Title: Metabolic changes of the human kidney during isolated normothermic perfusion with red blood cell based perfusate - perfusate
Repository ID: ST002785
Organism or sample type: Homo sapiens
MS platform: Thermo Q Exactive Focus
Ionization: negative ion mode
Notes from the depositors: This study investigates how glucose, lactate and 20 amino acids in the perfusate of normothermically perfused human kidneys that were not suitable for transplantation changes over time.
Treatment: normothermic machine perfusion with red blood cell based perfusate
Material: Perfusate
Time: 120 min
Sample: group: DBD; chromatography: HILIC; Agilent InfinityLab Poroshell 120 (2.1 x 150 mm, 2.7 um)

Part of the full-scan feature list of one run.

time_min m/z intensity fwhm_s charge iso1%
10.60 125.900 3.0e4 5 - -
10.61 163.040 2.9e4 18 - -
10.62 100.985 4.2e4 36 - -
10.63 217.108 1.7e5 26 1 12
10.65 192.911 6.2e4 47 - -
10.66 119.070 4.2e4 4 - -
10.67 142.996 6.1e4 58 - -
10.67 125.900 3.4e4 7 - -
10.68 555.153 8.1e4 49 1 28
10.68 144.030 3.3e4 10 - -
10.68 153.032 3.1e4 15 - -
10.69 189.012 5.8e4 9 - -
10.69 122.033 4.6e4 9 - -
10.69 615.174 4.2e4 47 - -
10.69 152.986 4.0e4 16 - -
10.69 119.001 4.0e4 4 - -
10.70 278.000 3.8e4 8 - -
10.70 173.045 7.6e4 25 - -
10.70 250.104 3.1e4 8 - -
10.71 143.035 7.7e4 24 - -
10.71 237.949 4.7e4 17 - -
10.72 98.972 7.7e4 26 - -
10.72 280.028 3.3e4 7 - -
10.72 249.986 4.1e4 39 - -
10.72 233.103 4.0e4 14 - -
10.72 219.087 3.9e4 10 - -
10.73 142.979 6.4e4 35 - -
10.73 132.030 4.4e4 9 - -
10.73 355.088 3.2e4 20 - -
10.74 235.953 1.6e5 29 - -
10.74 203.056 1.3e5 11 - -
10.74 143.071 7.7e4 161 - -
10.74 404.104 7.2e4 15 - -
10.74 290.037 6.2e4 7 - -
10.74 119.000 5.0e4 10 - -
10.74 203.092 4.5e4 11 - -
10.74 482.137 3.4e4 15 - -
10.74 201.040 3.3e4 24 - -
10.74 158.993 2.9e4 21 - -
10.74 284.919 7.8e4 17 - -
10.74 263.113 5.2e4 13 - -
10.74 241.053 3.7e4 9 - -
10.74 248.989 3.5e4 42 - -
10.75 159.030 6.1e4 15 - -
10.75 125.900 3.2e4 8 - -
10.75 159.970 3.1e4 8 - -
10.75 157.014 3.0e4 17 - -
10.75 172.967 3.4e4 7 - -
10.76 395.012 1.4e5 6 1 14
10.76 292.114 6.7e4 4 - -
10.76 377.001 5.4e4 6 - -
10.76 203.960 4.1e4 6 - -
10.76 202.945 4.0e4 36 - -
10.76 394.016 3.7e4 4 - -
10.76 217.071 3.5e4 15 - -
10.76 272.883 3.1e4 17 - -
10.76 200.950 2.8e4 9 - -
10.77 165.040 2.3e5 13 - -
10.77 205.035 1.6e5 8 - -
10.77 161.913 7.8e4 6 - -
10.77 189.040 7.8e4 13 - -
10.77 388.041 6.4e4 6 - -
10.77 232.046 2.1e5 10 - -
10.77 139.016 2.0e5 19 - -
10.77 74.025 1.1e5 14 - -
10.77 298.028 1.0e5 7 - -
10.77 202.012 5.7e4 4 - -
10.77 341.109 3.9e4 21 - -
10.77 204.051 3.2e4 7 - -
10.77 307.140 3.0e4 12 - -
10.78 175.024 1.4e5 10 - -
10.78 240.000 1.2e5 7 - -
10.78 187.024 4.2e4 24 - -
10.78 119.001 4.1e4 3 - -
10.78 96.986 3.5e4 10 - -
10.78 75.008 3.5e4 4 - -
10.78 118.927 3.3e4 12 - -
10.78 219.051 2.8e4 12 - -
10.78 157.986 2.8e4 7 - -
10.78 182.996 1.3e5 17 - -
10.78 308.079 7.7e4 4 - -
10.78 390.039 3.7e4 7 - -
10.78 300.027 3.4e4 6 - -
10.78 249.098 3.0e4 10 - -
10.78 235.896 3.0e4 3 - -
10.79 461.077 1.7e5 6 1 20
10.79 160.025 8.0e4 5 - -
10.79 319.031 8.0e4 8 - -
10.79 161.009 7.1e4 7 - -
10.79 460.080 4.3e4 10 - -
10.79 381.052 3.4e4 7 - -
10.79 392.111 3.2e4 5 - -
10.80 420.099 3.2e4 5 - -
10.80 138.970 1.9e5 7 - -
10.80 197.055 1.9e5 8 - -
10.80 238.941 1.8e5 6 - -
10.80 398.098 1.7e5 6 - -
10.80 105.038 8.1e4 13 - -
10.80 127.051 7.4e4 11 - -
10.80 186.038 6.4e4 16 - -
